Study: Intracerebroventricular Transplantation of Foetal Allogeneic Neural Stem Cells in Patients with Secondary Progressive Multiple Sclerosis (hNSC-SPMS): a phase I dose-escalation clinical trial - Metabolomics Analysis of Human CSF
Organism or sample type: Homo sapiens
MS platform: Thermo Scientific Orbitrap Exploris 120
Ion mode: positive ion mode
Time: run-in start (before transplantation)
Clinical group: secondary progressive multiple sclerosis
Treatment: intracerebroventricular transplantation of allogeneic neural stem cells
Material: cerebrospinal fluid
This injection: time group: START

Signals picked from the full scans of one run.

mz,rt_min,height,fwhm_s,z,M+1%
498.901,3.57,9.0e4,16,-,-
310.310,3.57,5.5e4,2,-,-
227.955,3.57,5.5e4,16,-,-
362.926,3.58,2.6e5,18,-,-
935.221,3.58,1.2e5,8,-,-
110.522,3.58,8.9e4,4,-,-
642.211,3.58,7.5e4,2,-,-
954.302,3.58,6.8e4,8,-,-
700.235,3.59,7.3e4,8,-,-
945.200,3.59,6.6e4,7,-,-
785.166,3.59,4.9e4,3,1,72
647.166,3.59,4.8e4,3,-,-
718.209,3.60,5.3e5,2,1,61
723.165,3.60,4.6e5,2,1,64
103.955,3.60,7.5e5,3,-,-
769.560,3.60,9.0e4,5,-,-
109.023,3.60,6.2e4,10,-,-
293.209,3.60,5.7e4,18,-,-
158.964,3.61,4.1e5,20,-,-
105.954,3.61,3.6e5,7,-,-
946.201,3.61,5.2e4,9,-,-
821.085,3.61,5.6e4,4,-,-
770.568,3.62,8.9e4,17,-,-
701.236,3.62,6.0e4,6,-,-
805.053,3.62,1.1e5,3,-,-
851.252,3.62,5.9e4,5,-,-
727.565,3.62,4.9e4,8,-,-
753.557,3.62,4.9e4,16,-,-
539.164,3.62,4.9e4,4,-,-
669.156,3.63,5.6e5,2,1,57
536.166,3.63,5.2e5,4,1,38
856.208,3.63,5.4e4,7,-,-
541.121,3.64,1.1e5,6,1,49
875.558,3.64,6.8e4,6,-,-
918.540,3.64,4.8e4,6,-,-
688.162,3.64,2.0e5,2,1,60
693.117,3.64,1.4e5,2,-,-
694.118,3.64,1.0e5,2,1,48
110.522,3.64,6.7e4,2,-,-
745.154,3.64,4.7e4,3,-,-
762.181,3.65,2.3e5,3,1,70
855.207,3.65,7.6e4,4,-,-
761.209,3.66,6.2e4,4,-,-
773.589,3.66,4.9e4,3,-,-
817.559,3.67,9.4e4,2,-,-
67.042,3.67,7.1e4,6,-,-
765.158,3.67,1.0e5,2,-,-
751.141,3.67,7.8e4,1,-,-
850.251,3.67,7.6e4,5,-,-
811.669,3.67,6.8e4,5,-,-
797.161,3.68,5.8e5,3,1,69
918.164,3.68,1.5e5,4,-,-
301.059,3.68,1.2e5,3,-,-
820.584,3.68,9.9e4,3,-,-
170.096,3.68,9.1e4,24,-,-
836.617,3.68,6.8e4,5,-,-
309.025,3.68,5.3e4,2,-,-
158.096,3.68,1.4e5,22,-,-
75.100,3.68,1.2e5,2,-,-
150.128,3.68,1.1e5,6,-,-
360.028,3.68,9.2e4,2,-,-
341.018,3.68,7.9e4,3,-,-
305.157,3.68,7.4e4,2,-,-
153.139,3.68,6.2e4,3,-,-
112.112,3.68,5.4e4,3,-,-
768.159,3.69,9.1e4,2,-,-
130.533,3.69,6.2e4,3,-,-
298.082,3.69,1.4e5,3,-,-
800.162,3.69,1.3e5,4,-,-
299.079,3.69,1.1e5,3,-,-
415.037,3.69,1.0e5,4,-,-
323.077,3.69,8.6e4,2,-,-
136.062,3.69,5.1e4,5,-,-
297.082,3.70,7.2e5,4,-,-
503.108,3.70,5.7e5,3,1,46
359.029,3.70,3.6e5,4,-,-
308.026,3.70,3.6e5,3,-,-
322.078,3.70,3.5e5,3,-,-
551.632,3.70,2.9e5,11,-,-
357.067,3.70,2.8e5,3,-,-
281.051,3.70,2.4e5,4,-,-
849.176,3.70,2.2e5,4,-,-
850.175,3.70,2.2e5,2,1,70
766.164,3.70,2.1e5,4,-,-
224.063,3.70,1.9e5,4,-,-
300.061,3.70,1.2e5,4,-,-
285.010,3.70,1.2e5,1,-,-
149.045,3.70,1.1e5,4,-,-
299.062,3.70,6.7e5,4,-,-
521.136,3.70,6.6e5,3,1,30
248.059,3.70,6.5e5,3,-,-
429.089,3.70,5.0e5,4,1,35
389.112,3.70,4.9e5,3,1,22
725.164,3.70,4.4e5,3,1,61
356.069,3.70,3.9e5,3,1,20
382.045,3.70,2.5e5,3,1,18
767.162,3.70,2.2e5,1,-,-
174.128,3.70,1.6e5,25,-,-
917.162,3.70,1.6e5,4,-,-
765.160,3.70,1.5e5,2,-,-
407.566,3.70,1.2e5,1,-,-
919.160,3.70,1.2e5,3,-,-
188.092,3.70,1.1e5,4,-,-
373.080,3.70,9.9e4,4,-,-
536.613,3.70,9.8e4,7,-,-
239.095,3.70,6.8e4,1,-,-
73.046,3.70,6.4e4,1,-,-
310.023,3.70,5.7e4,2,-,-
167.055,3.70,1.8e5,4,-,-
249.058,3.70,1.3e5,3,-,-
82.048,3.70,1.0e5,4,-,-
190.071,3.70,8.1e4,2,-,-
225.043,3.70,7.2e4,4,-,-
229.141,3.71,4.6e4,2,-,-
535.171,3.71,3.3e5,4,-,-
359.316,3.71,1.4e5,2,-,-
225.061,3.71,1.1e5,4,-,-
158.165,3.71,8.3e4,2,-,-
261.131,3.71,7.1e4,4,-,-
80.050,3.72,5.9e5,23,-,-
912.199,3.72,6.2e4,2,-,-
237.080,3.72,6.0e4,2,-,-
103.955,3.72,6.6e5,2,-,-
166.098,3.73,8.8e4,2,-,-
163.098,3.73,4.5e5,2,-,-
87.092,3.73,3.7e5,1,-,-
160.074,3.73,1.2e5,2,-,-
597.116,3.73,9.9e4,1,-,-
732.225,3.73,6.9e4,2,-,-
88.076,3.73,6.9e4,3,-,-
727.144,3.73,5.3e4,1,-,-
651.146,3.73,5.2e4,1,-,-
745.154,3.74,1.6e5,2,1,64
808.223,3.74,8.9e4,2,-,-
927.270,3.74,8.2e4,2,-,-
69.045,3.74,1.8e5,5,-,-
850.251,3.75,2.1e5,4,1,72
761.239,3.75,1.1e5,4,1,70
112.018,3.75,8.5e4,4,-,-
612.182,3.75,6.4e4,4,-,-
105.954,3.76,5.1e5,3,-,-
590.267,3.76,3.4e5,2,1,39
857.206,3.76,1.3e5,4,-,-
573.240,3.76,6.5e4,2,-,-
632.191,3.76,5.7e4,3,-,-
610.185,3.76,2.4e5,4,-,-
118.528,3.76,9.2e4,2,-,-
853.251,3.76,6.6e4,3,-,-
768.075,3.76,5.5e4,1,-,-
102.128,3.77,3.8e5,26,-,-
760.238,3.77,1.3e5,4,-,-
184.986,3.77,1.1e5,5,-,-
765.193,3.77,6.1e4,4,1,70
629.196,3.77,6.9e5,10,-,-
769.561,3.77,3.0e5,3,2,85
883.540,3.77,8.9e4,2,-,-
782.062,3.78,7.8e5,3,1,68
807.069,3.78,7.6e5,3,1,65
790.249,3.78,4.9e5,5,1,68
876.571,3.78,4.8e5,2,-,-
795.204,3.78,4.0e5,4,1,76
707.170,3.78,3.2e5,4,1,56
817.053,3.78,2.8e5,2,2,131
753.054,3.78,2.5e5,2,2,99
631.193,3.78,2.3e5,6,-,-
855.207,3.78,2.1e5,4,1,69
765.557,3.78,1.9e5,2,2,97
778.537,3.78,1.8e5,2,1,65
941.532,3.78,1.7e5,1,-,-
788.558,3.78,1.5e5,2,1,38
918.540,3.78,1.4e5,2,-,-
831.069,3.78,1.4e5,2,-,-
411.094,3.78,1.3e5,2,-,-
835.667,3.78,1.1e5,2,-,-
88.112,3.78,9.9e4,2,-,-
367.246,3.78,9.8e4,2,-,-
895.034,3.78,9.2e4,1,2,119
862.048,3.78,9.2e4,1,2,148
798.064,3.78,9.0e4,1,2,110
383.204,3.78,9.0e4,4,-,-
908.042,3.78,8.6e4,2,-,-
319.224,3.78,8.4e4,2,-,-
768.046,3.78,8.3e4,2,-,-
291.193,3.78,7.6e4,2,-,-
964.531,3.78,7.5e4,2,-,-
814.573,3.78,7.3e4,2,-,-
806.061,3.78,6.3e5,2,-,-
896.540,3.78,3.8e5,2,1,57
751.573,3.78,3.0e5,2,1,42
900.571,3.78,2.4e5,2,1,46
898.556,3.78,2.2e5,2,1,56
768.553,3.78,2.1e5,2,-,-
352.898,3.78,1.6e5,1,-,-
767.069,3.78,1.5e5,2,-,-
828.055,3.78,1.4e5,2,1,78
832.076,3.78,1.3e5,2,-,-
826.546,3.78,1.2e5,1,2,105
841.567,3.78,1.2e5,1,-,-
839.551,3.78,1.1e5,2,2,76
799.578,3.78,9.8e4,2,2,87
814.545,3.78,9.2e4,2,-,-
217.105,3.78,8.0e4,9,-,-
875.056,3.78,7.4e4,2,-,-
105.043,3.78,7.2e4,6,-,-
860.539,3.78,6.7e4,2,-,-
874.048,3.78,6.6e4,2,-,-
805.054,3.79,6.4e5,3,-,-
781.054,3.79,4.5e5,3,-,-
816.588,3.79,4.0e5,2,1,56
790.573,3.79,3.6e5,2,1,50
689.560,3.79,3.4e5,7,-,-
216.923,3.79,3.1e5,1,-,-
135.003,3.79,2.9e5,2,-,-
754.061,3.79,2.4e5,2,2,52
792.589,3.79,1.8e5,2,-,-
488.873,3.79,1.6e5,1,-,-
858.598,3.79,1.6e5,1,-,-
535.170,3.79,1.5e5,1,-,-
752.521,3.79,1.5e5,1,-,-
785.653,3.79,1.5e5,2,-,-
611.185,3.79,1.5e5,4,-,-
833.651,3.79,1.4e5,1,-,-
818.604,3.79,1.3e5,1,1,55
352.793,3.79,1.2e5,1,-,-
837.619,3.79,1.2e5,2,-,-
929.532,3.79,1.1e5,2,-,-
815.553,3.79,1.1e5,2,2,97
341.305,3.79,9.5e4,2,-,-
777.556,3.79,7.6e4,1,2,113
768.591,3.79,6.9e5,3,1,44
732.555,3.79,6.8e5,4,1,40
834.601,3.79,6.7e5,2,1,61
521.118,3.79,6.6e5,2,-,-
630.192,3.79,4.5e5,10,-,-
756.554,3.79,4.0e5,3,-,-
766.575,3.79,3.7e5,2,1,65
754.536,3.79,2.7e5,3,1,57
797.163,3.79,2.7e5,1,-,-
856.584,3.79,2.6e5,2,1,64
772.586,3.79,2.4e5,2,1,74
812.672,3.79,2.0e5,1,-,-
711.542,3.79,2.0e5,2,-,-
731.608,3.79,1.6e5,2,-,-
799.161,3.79,1.5e5,1,-,-
119.086,3.79,1.5e5,1,-,-
821.084,3.79,1.5e5,3,2,86
734.571,3.79,1.4e5,1,-,-
594.158,3.79,1.4e5,1,-,-
693.117,3.79,1.3e5,1,-,-
743.578,3.79,1.2e5,2,-,-
746.570,3.79,1.1e5,2,-,-
689.162,3.79,9.5e4,2,-,-
704.212,3.79,9.2e4,3,-,-
480.157,3.79,2.3e5,2,-,-
168.919,3.80,5.9e5,2,-,-
147.977,3.80,3.2e5,1,-,-
730.538,3.80,2.7e5,5,-,-
130.159,3.80,2.6e5,4,-,-
444.764,3.80,7.3e5,1,2,49
364.798,3.80,7.3e5,1,-,-
208.015,3.80,6.7e5,2,-,-
119.029,3.80,6.7e5,1,-,-
296.038,3.80,6.5e5,2,-,-
307.900,3.80,6.4e5,1,-,-
151.035,3.80,5.9e5,2,-,-
787.038,3.80,5.7e5,1,-,-
333.047,3.80,5.7e5,1,-,-
810.032,3.80,5.6e5,2,2,70
73.532,3.80,5.5e5,2,-,-
393.740,3.80,5.4e5,3,2,59
858.495,3.80,5.3e5,2,-,-
788.610,3.80,5.2e5,4,-,-
398.767,3.80,5.1e5,4,-,-
155.987,3.80,5.1e5,1,-,-
785.529,3.80,5.1e5,1,2,69
413.267,3.80,4.7e5,2,-,-
122.964,3.80,4.5e5,2,-,-
490.716,3.80,4.0e5,2,-,-
359.167,3.80,3.8e5,2,-,-
502.179,3.80,3.7e5,1,-,-
145.954,3.80,3.5e5,2,-,-
744.591,3.80,3.1e5,3,1,53
822.535,3.80,1.7e5,3,-,-
188.000,3.81,7.9e5,2,-,-
479.216,3.81,7.7e5,1,-,-
379.251,3.81,7.5e5,3,-,-
117.530,3.81,7.5e5,2,-,-
302.916,3.81,7.5e5,2,-,-
417.750,3.81,7.3e5,2,-,-
424.767,3.81,7.2e5,2,2,58
433.298,3.81,7.1e5,4,2,65
811.039,3.81,7.0e5,1,2,56
169.977,3.81,6.9e5,2,-,-
200.996,3.81,6.7e5,2,-,-
271.917,3.81,6.6e5,1,-,-
188.979,3.81,6.5e5,1,-,-
119.523,3.81,6.1e5,2,-,-
197.001,3.81,5.9e5,1,-,-
158.972,3.81,5.8e5,1,-,-
729.591,3.81,5.8e5,5,-,-
142.991,3.81,5.7e5,1,-,-
411.759,3.81,5.6e5,2,2,61
797.529,3.81,5.4e5,2,2,116
300.921,3.81,5.0e5,1,-,-
101.509,3.81,4.9e5,4,-,-
420.290,3.81,4.9e5,2,-,-
129.536,3.81,4.9e5,2,-,-
201.991,3.81,4.8e5,1,-,-
116.962,3.81,4.8e5,2,-,-
100.932,3.81,4.7e5,1,-,-
96.961,3.81,4.5e5,2,-,-
119.528,3.81,4.5e5,2,-,-
130.035,3.81,4.3e5,1,-,-
335.167,3.81,4.2e5,1,-,-
107.518,3.81,4.0e5,2,-,-
429.750,3.81,4.0e5,2,-,-
882.496,3.81,3.8e5,2,-,-
500.227,3.81,3.8e5,2,-,-
406.274,3.81,3.8e5,3,-,-
884.509,3.81,3.7e5,2,-,-
101.012,3.81,3.7e5,1,-,-
213.946,3.81,3.5e5,1,-,-
398.751,3.81,3.3e5,3,-,-
248.148,3.81,3.2e5,6,-,-
824.046,3.81,3.2e5,1,-,-
143.981,3.81,3.1e5,3,-,-
742.576,3.81,3.1e5,2,-,-
169.006,3.81,3.0e5,2,-,-
67.996,3.81,2.8e5,3,-,-
166.989,3.81,2.8e5,2,-,-
175.492,3.81,2.6e5,1,-,-
702.214,3.81,2.5e5,9,-,-
432.290,3.81,2.4e5,3,-,-
254.645,3.81,2.2e5,2,-,-
112.518,3.81,7.5e5,3,-,-
428.269,3.81,6.8e5,2,2,61
399.266,3.81,6.7e5,2,-,-
234.132,3.81,6.4e5,2,-,-
112.518,3.81,6.3e5,2,-,-
158.986,3.81,6.0e5,8,-,-
100.014,3.81,6.0e5,2,-,-
297.880,3.81,5.9e5,2,-,-
226.012,3.81,4.5e5,2,-,-
313.894,3.81,4.5e5,1,-,-
430.251,3.81,3.9e5,2,-,-
117.960,3.81,3.9e5,1,-,-
167.986,3.81,3.9e5,2,-,-
556.173,3.81,3.8e5,6,-,-
133.530,3.81,3.6e5,2,-,-
299.879,3.81,3.6e5,1,-,-
161.995,3.81,3.4e5,3,-,-
120.026,3.81,3.1e5,2,-,-
427.261,3.81,3.0e5,2,-,-
405.741,3.81,2.9e5,3,-,-
759.038,3.81,2.8e5,2,-,-
108.518,3.81,2.5e5,4,-,-
523.664,3.81,2.1e5,2,-,-
132.035,3.82,6.3e5,1,-,-
113.518,3.82,4.1e5,2,-,-
213.011,3.82,4.1e5,2,-,-
94.546,3.82,3.4e5,4,-,-
809.530,3.82,3.1e5,3,-,-
169.960,3.82,2.8e5,1,-,-
413.756,3.82,2.6e5,3,-,-
690.563,3.82,1.8e5,4,-,-
391.284,3.82,1.7e5,5,-,-
153.949,3.82,7.7e5,2,-,-
114.519,3.82,6.3e5,2,-,-
115.516,3.82,4.5e5,2,-,-
770.032,3.82,3.0e5,2,-,-
340.285,3.82,2.1e5,9,-,-
414.281,3.82,1.9e5,1,-,-
403.761,3.83,5.0e5,2,-,-
434.306,3.83,3.6e5,4,-,-
178.991,3.83,3.4e5,4,-,-
130.958,3.83,3.2e5,3,-,-
123.955,3.83,2.9e5,2,-,-
131.022,3.83,1.8e5,2,-,-
766.575,3.83,1.7e5,2,-,-
165.983,3.83,1.7e5,2,-,-
116.524,3.83,6.8e5,4,-,-
352.291,3.83,6.0e5,4,2,53
167.963,3.83,4.5e5,2,-,-
95.003,3.83,3.2e5,2,-,-
730.595,3.83,3.0e5,2,-,-
108.023,3.83,2.9e5,5,-,-
758.032,3.83,2.9e5,1,-,-
104.008,3.83,2.5e5,4,-,-
336.780,3.83,2.4e5,4,-,-
125.530,3.83,2.2e5,5,-,-
105.016,3.83,2.1e5,4,-,-
772.586,3.83,2.1e5,2,-,-
70.013,3.83,1.6e5,2,-,-
126.972,3.83,6.3e5,7,-,-
410.762,3.83,4.5e5,2,-,-
149.988,3.83,4.3e5,4,-,-
356.294,3.83,3.8e5,3,-,-
398.761,3.83,3.4e5,3,-,-
401.762,3.83,2.6e5,3,-,-
537.150,3.83,2.2e5,2,-,-
